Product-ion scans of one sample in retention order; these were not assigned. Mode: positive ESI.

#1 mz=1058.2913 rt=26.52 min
147.063;27  148.069;81  149.069;28  207.030;26  221.084;100  223.083;54  281.047;58  282.045;47  283.046;59  295.102;34  296.100;56  341.017;36  342.011;23  343.013;18  344.018;17  355.068;67  356.065;26  357.065;41  430.083;29  431.093;21  432.082;41  491.044;29

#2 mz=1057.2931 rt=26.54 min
147.065;51  148.068;12  149.059;15  207.033;33  221.084;59  222.083;43  268.000;13  281.049;100  282.051;54  283.046;34  341.016;58  342.018;51  344.016;13  355.070;70  356.071;60  357.070;32  358.071;24  415.035;32  416.033;22  417.035;16  429.092;33  431.085;14

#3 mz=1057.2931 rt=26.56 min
147.066;63  207.031;35  208.032;24  209.029;13  221.084;100  222.088;12  281.049;81  282.050;18  283.045;51  295.104;21  341.019;36  343.013;19  355.069;83  356.069;42  357.070;29  415.032;15  417.033;15  429.088;26  430.088;24  431.080;12  503.121;13  504.100;19

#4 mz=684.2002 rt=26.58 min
109.098;27  155.143;40  207.030;85  221.084;84  277.218;6  281.053;66  326.002;13  341.016;100  355.069;75  387.284;4  622.223;14

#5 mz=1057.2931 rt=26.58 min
127.072;31  147.065;45  207.030;35  209.010;18  221.084;100  222.083;38  223.084;22  266.999;19  281.051;79  282.050;56  283.051;38  341.023;59  342.015;30  343.014;31  355.068;86  356.071;66  357.067;32  415.037;51  416.043;27  417.034;34  430.091;18  431.087;22

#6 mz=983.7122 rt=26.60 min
128.040;22  193.120;7  341.021;11  355.287;5  356.065;16  509.344;14  617.516;14  685.463;23  870.793;20  920.691;22  920.733;4  983.713;100

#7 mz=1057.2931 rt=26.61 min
147.066;57  149.062;23  207.031;54  221.080;50  222.083;41  223.080;14  268.992;18  281.052;100  282.048;47  283.047;35  295.099;29  296.104;26  341.018;64  342.018;47  343.017;42  355.069;100  356.068;83  357.072;45  358.064;34  416.035;11  430.096;16  505.101;17

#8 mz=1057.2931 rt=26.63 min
140.106;18  147.064;71  207.030;51  208.031;22  209.028;18  221.085;100  222.085;49  223.081;36  266.995;20  281.049;69  283.047;33  341.020;32  342.018;34  355.068;63  356.070;60  357.067;22  417.031;23  429.093;25  430.087;25  431.087;21  490.071;15  503.114;19

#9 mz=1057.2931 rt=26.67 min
147.066;26  148.062;26  207.031;25  221.085;100  223.080;18  281.051;94  282.051;26  295.105;24  296.101;38  341.018;47  342.012;32  343.013;19  355.068;62  356.066;72  357.064;39  358.065;18  415.033;33  416.037;40  430.083;21  431.080;17  491.051;18  503.105;21

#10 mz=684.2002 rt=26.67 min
147.062;19  156.109;16  161.131;23  205.159;9  207.030;11  221.081;79  223.057;9  281.048;40  326.962;16  339.153;19  341.013;100  355.068;22  429.087;5  538.313;4

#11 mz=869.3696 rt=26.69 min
113.058;9  119.085;100  179.069;7  187.156;7  223.048;26  227.061;6  263.085;24  309.171;10  317.193;12  355.133;15  360.330;4  367.202;10  415.172;5  453.332;9  515.998;4  633.220;21  673.254;7  791.327;6

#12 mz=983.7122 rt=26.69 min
333.239;8  341.310;6  577.523;6  631.490;15  671.470;12  685.466;20  685.536;12  983.712;100

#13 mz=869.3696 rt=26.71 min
119.085;100  121.103;15  220.951;6  249.163;10  263.082;5  279.178;7  380.213;10  395.230;8  397.063;10  609.551;9  633.206;9  670.396;6

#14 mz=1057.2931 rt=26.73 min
147.062;37  207.030;33  208.032;16  221.085;100  222.083;16  224.082;30  267.994;15  281.050;70  282.051;37  283.049;27  296.099;22  324.979;18  341.014;22  343.016;25  355.067;82  356.071;47  357.064;20  358.064;45  416.037;22  417.032;22  429.081;18  430.083;21

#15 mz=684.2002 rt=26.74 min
104.073;23  123.113;51  137.131;41  147.067;19  207.030;41  221.085;100  239.233;18  267.002;42  269.241;23  281.053;34  303.087;4  324.988;14  341.015;58  355.070;66  492.270;42  579.388;22

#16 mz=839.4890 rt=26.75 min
124.965;26  145.021;22  178.135;16  277.213;26  283.261;12  583.245;46  613.466;12  751.689;5  839.485;100

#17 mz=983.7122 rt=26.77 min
125.098;6  335.217;16  671.479;12  691.478;5  693.415;5  923.547;8  965.613;6  983.712;100

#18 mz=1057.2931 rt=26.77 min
147.065;61  148.065;31  207.030;46  208.031;19  221.083;83  222.087;37  223.085;21  266.999;18  281.049;100  282.049;41  283.046;67  284.052;18  341.016;62  342.018;29  355.066;57  356.069;41  357.067;44  403.992;29  429.087;18  432.090;22  489.054;18  491.051;15

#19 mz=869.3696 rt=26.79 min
119.084;100  121.103;16  210.065;8  223.053;9  226.984;9  285.171;5  314.275;14  315.116;9  341.123;11  381.161;17  397.067;12  438.223;9  463.198;15  479.135;22  614.512;9  633.215;5  784.493;3

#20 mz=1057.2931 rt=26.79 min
147.066;41  148.065;22  207.031;38  208.036;26  221.084;83  222.083;63  223.079;25  266.994;23  281.050;100  282.048;19  296.104;13  341.016;15  343.020;13  344.014;18  355.070;66  356.071;83  357.064;18  358.066;35  415.036;19  429.087;32  430.097;9  500.346;12

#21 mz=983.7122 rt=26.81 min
114.128;18  277.213;20  671.504;4  983.713;100

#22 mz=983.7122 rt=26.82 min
109.105;6  111.114;7  281.070;16  295.224;19  335.213;10  342.011;10  573.310;9  671.488;16  685.464;3  694.324;18  983.710;100

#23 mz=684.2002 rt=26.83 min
147.065;100  207.031;40  215.138;5  221.082;79  281.053;24  341.018;47  355.068;41  400.974;28  475.011;12

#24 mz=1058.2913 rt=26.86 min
147.064;36  207.035;17  209.027;23  210.029;16  221.085;77  222.088;13  223.081;67  224.067;16  268.994;22  270.991;13  281.048;100  282.051;22  283.051;10  295.105;22  341.015;26  355.069;15  357.064;25  417.027;23  429.087;22  430.092;23  490.071;17  508.104;14

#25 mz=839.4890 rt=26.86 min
239.234;13  255.120;13  339.287;4  485.265;5  583.269;18  839.489;100

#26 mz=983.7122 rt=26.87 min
152.150;7  165.130;9  335.217;12  349.203;14  671.489;8  685.464;3  983.710;100

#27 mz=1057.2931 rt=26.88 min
149.062;35  207.035;74  208.031;25  221.082;100  222.085;39  223.078;31  279.234;52  281.048;98  282.046;81  283.046;86  284.047;22  328.962;20  342.019;48  343.017;41  344.015;41  355.070;42  356.065;35  357.064;54  415.032;25  417.028;18  431.079;15  477.003;17

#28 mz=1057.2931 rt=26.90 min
147.065;53  148.066;37  207.030;49  208.031;35  221.085;77  222.084;100  223.065;21  223.080;63  230.172;18  248.988;16  259.209;14  281.054;22  282.053;55  283.046;50  284.052;20  343.016;16  355.070;47  356.066;56  357.065;50  416.037;30  429.081;42  800.514;22

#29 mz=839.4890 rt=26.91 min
147.116;13  196.105;8  410.405;3  493.243;9  583.252;28  839.491;100

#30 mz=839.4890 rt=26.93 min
101.058;13  164.917;11  288.996;12  333.195;12  583.250;46  661.474;3  703.365;3  839.488;100

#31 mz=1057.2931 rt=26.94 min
132.034;17  148.065;20  207.031;100  209.030;84  221.085;34  222.083;66  223.078;22  233.229;10  241.194;17  277.206;19  281.053;21  283.040;10  295.097;19  342.011;15  353.246;17  355.069;58  356.065;26  358.074;51  372.121;35  429.080;7  639.334;11  919.559;12

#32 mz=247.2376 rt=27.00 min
100.931;25  111.870;13  112.877;25  113.883;7  118.941;4  128.871;100  144.865;11  156.866;6  172.864;7

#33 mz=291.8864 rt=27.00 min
109.066;7  114.877;6  116.874;100  125.868;5  132.869;16  158.915;5  160.862;16  161.871;3  188.868;5  210.106;5  251.997;9

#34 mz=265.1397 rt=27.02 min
110.045;12  127.072;100  128.864;12  139.070;3  159.079;16  210.055;8

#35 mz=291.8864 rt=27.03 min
100.957;11  103.056;8  115.865;7  116.875;100  127.884;19  128.871;7  128.894;8  132.867;25  146.094;7  160.863;10  172.076;13  172.859;6

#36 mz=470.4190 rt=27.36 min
127.076;21  172.860;41  190.873;4  198.976;10  216.870;7  218.870;11  228.798;22  229.805;21  244.812;24  245.802;6  246.806;29  271.794;19  273.793;29  274.800;100  286.726;8  289.790;25  290.797;16  316.793;13  318.790;38

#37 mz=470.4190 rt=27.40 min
111.867;6  172.859;47  195.032;4  201.869;7  218.866;28  221.871;11  229.801;26  244.789;10  245.802;10  246.805;36  262.857;8  273.789;35  273.929;10  274.802;100  289.788;54  290.798;16  316.799;11  318.790;51  319.797;6  363.785;21

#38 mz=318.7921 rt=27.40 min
128.871;38  131.070;19  144.866;17  172.860;100  184.804;22  184.823;4  193.844;7  199.789;11  200.796;23  228.800;12  302.101;11

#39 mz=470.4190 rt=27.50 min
172.862;16  174.875;9  218.873;6  229.801;21  245.800;14  246.806;39  255.826;9  272.804;6  273.789;24  274.800;100  289.787;7  290.792;8  292.804;6  304.763;5  316.801;13  318.790;62  319.799;8  363.791;19

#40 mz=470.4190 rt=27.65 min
127.076;5  128.871;14  172.860;54  174.875;7  189.977;6  201.810;15  201.863;16  218.870;11  226.803;5  227.807;7  229.805;10  245.800;18  246.800;11  273.793;19  274.801;100  289.785;8  290.798;10  292.826;9  316.799;10  318.792;81  362.798;4  363.791;4

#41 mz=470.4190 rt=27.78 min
109.065;24  172.861;32  173.870;16  174.865;17  201.811;17  226.807;4  243.801;23  244.814;9  245.801;16  246.809;30  272.806;18  273.795;100  274.801;78  289.791;32  290.792;8  310.756;7  316.794;14  318.789;66  363.791;25

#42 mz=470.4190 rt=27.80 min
127.075;21  155.066;10  157.872;15  172.859;27  183.795;16  190.871;10  201.809;8  201.864;13  218.864;16  229.806;51  246.806;31  272.807;14  273.737;10  273.792;38  274.800;100  289.789;7  293.794;19  309.227;12  316.793;11  317.796;12  318.790;83  363.791;17

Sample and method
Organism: Oldenlandia diffusa
MS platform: 6545 Q-TOF LC/MS
Preparation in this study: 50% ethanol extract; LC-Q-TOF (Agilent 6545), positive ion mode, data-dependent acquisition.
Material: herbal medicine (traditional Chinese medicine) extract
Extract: 50% ethanol
Dataset: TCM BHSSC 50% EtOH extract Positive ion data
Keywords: TCM, 50% EtOH extract
